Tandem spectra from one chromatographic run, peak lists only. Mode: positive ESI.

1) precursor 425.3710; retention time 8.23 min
[109.0992,132]
[135.1139,176]
[163.1463,162]
[179.1771,124]
[189.1640,126]
[191.1778,184]
[203.1760,152]
[205.1933,166]
[207.1721,246]
[217.1925,228]
[245.2270,318]
[271.2423,208]
[341.1982,172]
[379.2180,166]
[396.2322,134]
[407.3675,338]
[408.3689,294]
[425.3758,999]

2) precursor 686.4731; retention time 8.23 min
[125.0951,418]
[171.1013,143]
[189.1115,176]
[227.1272,999]
[395.1974,158]
[397.2214,540]
[398.2294,173]
[413.2140,590]
[414.2183,173]
[415.2322,811]
[416.2310,194]
[481.3506,239]
[483.3657,823]
[484.3720,260]
[651.4429,307]
[653.4611,719]
[669.4567,277]
[670.4573,185]

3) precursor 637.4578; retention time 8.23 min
[102.0653,55]
[119.0853,64]
[129.0599,59]
[133.0838,59]
[157.0980,66]
[168.1043,68]
[215.1786,59]
[337.1035,88]
[363.2019,55]
[442.3706,55]
[601.4724,55]
[628.9545,81]
[629.4529,66]
[629.9510,86]
[634.4456,145]
[634.5197,108]
[635.4420,290]
[637.4672,999]

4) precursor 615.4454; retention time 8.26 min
[133.0860,999]
[147.1146,465]
[193.1559,413]
[233.0117,413]
[247.1251,430]
[317.1706,585]
[319.2190,741]
[333.7763,430]
[337.0983,655]
[377.2170,585]
[444.1830,482]
[594.7962,465]
[601.4714,448]
[605.1642,482]
[606.9420,826]
[607.4404,603]
[607.9467,465]
[613.4736,655]

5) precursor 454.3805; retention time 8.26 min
[95.0807,80]
[109.1022,83]
[112.0900,80]
[142.1154,90]
[154.1218,128]
[155.1073,83]
[164.0790,83]
[165.0916,76]
[175.1468,80]
[207.1739,76]
[209.1580,87]
[282.2797,173]
[416.3645,94]
[434.3492,90]
[436.3749,274]
[437.3677,101]
[439.3474,87]
[454.3870,999]

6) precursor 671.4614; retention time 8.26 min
[125.0955,277]
[126.0970,126]
[227.1270,809]
[228.1300,132]
[245.1378,242]
[313.2774,135]
[314.2782,119]
[397.2226,812]
[398.2266,551]
[399.2273,119]
[415.2296,999]
[416.2344,193]
[483.3643,683]
[484.3710,258]
[613.3447,126]
[653.4591,722]
[654.4686,367]
[669.4940,139]

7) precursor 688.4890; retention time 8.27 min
[97.0992,107]
[109.0987,107]
[125.0956,155]
[227.1261,999]
[245.1132,66]
[245.1374,114]
[249.1105,84]
[310.2300,66]
[397.2210,643]
[398.2278,165]
[415.2295,483]
[416.2349,163]
[483.3660,417]
[484.3690,170]
[653.4564,452]
[654.4673,180]
[671.4740,79]
[688.4868,112]

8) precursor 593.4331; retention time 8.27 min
[102.0673,41]
[133.0866,91]
[177.1110,50]
[221.1443,42]
[253.2825,45]
[337.1042,52]
[380.2838,42]
[403.2571,44]
[411.3592,63]
[458.7993,42]
[584.9249,58]
[585.4270,140]
[585.9254,54]
[586.4446,58]
[587.4075,117]
[587.8632,44]
[591.4122,60]
[593.4415,999]

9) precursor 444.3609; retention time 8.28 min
[115.0733,117]
[125.0597,476]
[126.0622,105]
[143.0698,999]
[144.0745,92]
[161.0808,102]
[233.1513,87]
[249.2518,90]
[257.1862,102]
[267.2658,356]
[268.2682,117]
[381.3524,140]
[399.3648,105]
[409.3293,394]
[410.3361,197]
[427.3413,969]
[428.3455,222]
[442.3719,82]

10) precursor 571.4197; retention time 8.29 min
[131.0711,74]
[133.0864,250]
[141.1111,91]
[177.1063,74]
[283.1990,66]
[337.1029,74]
[423.3568,66]
[424.3654,69]
[533.7389,66]
[562.9161,135]
[563.4174,179]
[563.9215,145]
[565.3930,184]
[565.8855,83]
[568.4300,93]
[568.5070,88]
[569.4354,118]
[571.4276,999]

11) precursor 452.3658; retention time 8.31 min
[95.0846,49]
[142.9818,49]
[152.8656,49]
[189.1728,49]
[196.1311,156]
[239.1445,69]
[405.3398,49]
[415.3542,239]
[416.3578,93]
[433.3843,49]
[434.3601,999]
[435.3624,200]
[436.3251,77]
[436.3641,75]
[449.3178,176]
[450.3335,101]
[450.3798,103]
[452.3723,344]

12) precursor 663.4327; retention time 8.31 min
[101.0595,421]
[227.1290,889]
[227.1954,515]
[228.1345,406]
[255.1116,374]
[313.1927,578]
[313.2681,484]
[333.3079,374]
[369.2245,999]
[387.2361,546]
[442.2661,390]
[449.3183,562]
[455.3653,531]
[456.3765,390]
[483.3687,515]
[501.3759,468]
[625.4637,687]
[643.5010,437]

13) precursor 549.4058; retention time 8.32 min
[102.0660,371]
[116.0864,214]
[133.0854,343]
[170.1987,186]
[177.1134,314]
[227.1250,985]
[245.1343,321]
[341.3815,200]
[511.3938,957]
[512.4042,492]
[513.4022,271]
[539.4944,200]
[540.8989,999]
[541.4062,500]
[541.9017,421]
[543.3776,549]
[543.8763,257]
[547.3840,207]

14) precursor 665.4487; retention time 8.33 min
[165.1299,231]
[177.0914,213]
[211.0918,222]
[227.1275,314]
[227.1956,250]
[228.1219,213]
[273.0764,222]
[296.1926,213]
[297.8784,222]
[329.2261,407]
[338.1639,213]
[365.1312,259]
[369.2205,278]
[484.3704,324]
[605.3550,240]
[627.4731,426]
[645.4705,435]
[663.4582,999]

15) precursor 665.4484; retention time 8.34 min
[99.0766,22]
[133.0970,25]
[193.1585,24]
[227.1274,53]
[325.2122,41]
[338.1965,24]
[359.2309,25]
[370.2258,39]
[376.2139,24]
[389.2513,23]
[439.1937,25]
[465.3722,38]
[626.4674,30]
[627.4744,37]
[644.4974,26]
[646.4865,24]
[663.4677,57]
[665.4561,999]

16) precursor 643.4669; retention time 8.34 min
[125.0977,220]
[227.1251,356]
[245.1357,269]
[313.2723,329]
[314.2736,160]
[369.2226,474]
[370.2244,223]
[387.2355,999]
[388.2361,130]
[455.3698,401]
[456.3781,169]
[467.3652,202]
[483.3645,317]
[484.3685,208]
[625.4659,513]
[626.4685,136]
[627.4733,178]
[643.4592,202]

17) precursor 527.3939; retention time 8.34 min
[97.0644,52]
[127.0731,50]
[155.1056,50]
[177.1100,96]
[313.2750,82]
[341.2993,54]
[397.3776,52]
[493.3902,65]
[518.8886,488]
[518.9647,54]
[519.3856,174]
[519.8831,212]
[520.8869,50]
[521.3640,84]
[521.8693,96]
[522.3738,50]
[525.4169,88]
[527.4013,999]

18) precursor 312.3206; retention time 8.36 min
[105.0310,19]
[119.0808,20]
[135.1146,19]
[145.0143,20]
[149.0591,105]
[153.0523,21]
[183.1453,18]
[185.1363,20]
[187.0239,18]
[240.1487,19]
[247.9662,19]
[257.2401,19]
[270.2743,22]
[271.2623,21]
[275.2092,21]
[281.1848,23]
[301.1952,21]
[312.3249,999]

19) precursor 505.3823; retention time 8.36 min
[102.0672,159]
[223.1574,143]
[265.1594,170]
[333.1913,143]
[342.3431,159]
[377.2142,170]
[488.3600,203]
[495.2816,148]
[496.8755,999]
[497.3235,181]
[497.3787,516]
[498.8798,236]
[499.3489,692]
[499.8555,209]
[500.0940,181]
[500.3549,209]
[503.3377,148]
[503.3679,181]

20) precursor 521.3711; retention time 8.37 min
[105.0698,110]
[115.0732,99]
[115.1201,84]
[117.0888,91]
[173.1519,125]
[211.2101,95]
[217.1368,91]
[218.1458,99]
[233.2300,91]
[244.1614,91]
[249.2139,95]
[267.2723,103]
[277.2124,99]
[283.1743,87]
[429.2135,87]
[503.4163,99]
[519.3663,292]
[521.3777,999]

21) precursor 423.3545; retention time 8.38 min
[121.1006,125]
[123.1121,138]
[135.1158,116]
[137.1320,125]
[147.1138,266]
[161.1315,147]
[177.1648,132]
[203.1743,341]
[205.1581,166]
[205.1925,197]
[217.1908,197]
[218.2026,122]
[219.1717,191]
[245.1933,150]
[259.2026,122]
[271.2396,169]
[421.3248,204]
[423.3602,999]

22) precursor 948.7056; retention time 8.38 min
[133.0818,52]
[137.0909,61]
[200.1537,56]
[213.0490,56]
[247.0781,54]
[359.0420,49]
[365.1557,54]
[379.1506,54]
[385.3671,56]
[427.2473,54]
[435.3151,49]
[492.3175,56]
[524.4052,52]
[694.3577,49]
[861.6285,52]
[945.6081,66]
[945.6647,73]
[948.7155,999]

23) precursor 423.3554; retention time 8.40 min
[107.0828,79]
[109.1001,88]
[135.1154,146]
[177.1581,98]
[189.1607,96]
[191.1779,65]
[203.1774,205]
[205.1543,68]
[205.1949,138]
[217.1918,358]
[218.1954,67]
[219.1755,147]
[219.2084,73]
[231.1700,73]
[245.1875,76]
[259.2042,73]
[260.2081,102]
[423.3595,999]

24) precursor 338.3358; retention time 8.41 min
[123.1194,74]
[128.1062,127]
[135.1169,74]
[136.1191,57]
[142.1188,70]
[156.1371,78]
[181.1571,87]
[212.2002,93]
[226.2150,76]
[251.2442,55]
[254.2471,55]
[268.2582,83]
[299.2937,76]
[303.3019,74]
[304.3042,127]
[321.3137,432]
[322.3163,214]
[338.3390,999]

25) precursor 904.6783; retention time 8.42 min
[123.0777,32]
[133.0840,49]
[149.0549,34]
[181.1250,28]
[211.1408,33]
[229.1883,29]
[247.0593,28]
[276.2361,32]
[294.2146,29]
[397.1915,29]
[436.3609,37]
[449.3433,32]
[866.3093,29]
[887.6567,53]
[888.6741,34]
[901.6052,30]
[901.6456,30]
[904.6897,999]

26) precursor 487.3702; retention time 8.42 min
[97.0654,143]
[97.0997,112]
[99.0390,112]
[129.0537,219]
[159.0601,127]
[161.1305,112]
[185.1527,133]
[194.1243,194]
[211.1324,999]
[212.1330,556]
[229.1582,112]
[233.1128,703]
[234.1138,219]
[275.1434,148]
[323.3220,127]
[411.3539,133]
[412.3629,240]
[484.3378,250]

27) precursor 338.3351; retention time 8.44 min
[114.0942,179]
[123.1217,207]
[135.1162,310]
[138.9852,165]
[167.1440,138]
[185.1526,324]
[192.1871,152]
[226.2121,158]
[240.1919,152]
[240.2310,255]
[279.1848,152]
[286.2247,158]
[296.2984,200]
[303.3002,145]
[319.1882,145]
[320.3365,145]
[321.3134,696]
[338.3401,999]

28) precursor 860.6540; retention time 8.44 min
[115.0732,193]
[131.0437,210]
[133.0882,272]
[178.1192,219]
[221.1365,193]
[233.1078,359]
[489.3546,999]
[490.3550,473]
[493.3633,237]
[517.3927,333]
[519.3598,237]
[694.6036,210]
[843.6371,798]
[844.5613,228]
[844.6491,473]
[845.6461,219]
[854.5867,202]
[858.5734,342]

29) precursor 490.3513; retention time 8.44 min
[105.0677,80]
[167.1723,80]
[174.1377,83]
[181.1222,76]
[216.1828,83]
[233.1124,667]
[233.1481,80]
[234.1172,114]
[251.1210,104]
[405.2556,104]
[413.4414,83]
[428.2298,83]
[449.3915,86]
[476.4037,80]
[487.3670,86]
[488.2934,86]
[488.8120,83]
[490.3549,999]

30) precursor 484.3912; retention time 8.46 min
[99.0437,185]
[105.0901,90]
[107.0847,87]
[119.0801,94]
[133.1028,123]
[159.1152,87]
[193.1181,387]
[195.1318,123]
[203.1433,87]
[209.1239,101]
[211.1325,999]
[212.1387,87]
[213.1479,170]
[221.1580,199]
[423.3624,112]
[465.3770,203]
[469.3734,130]
[484.3848,112]

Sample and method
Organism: Homo sapiens
Acquired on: maXis
Sample: material: skin swab
Dataset: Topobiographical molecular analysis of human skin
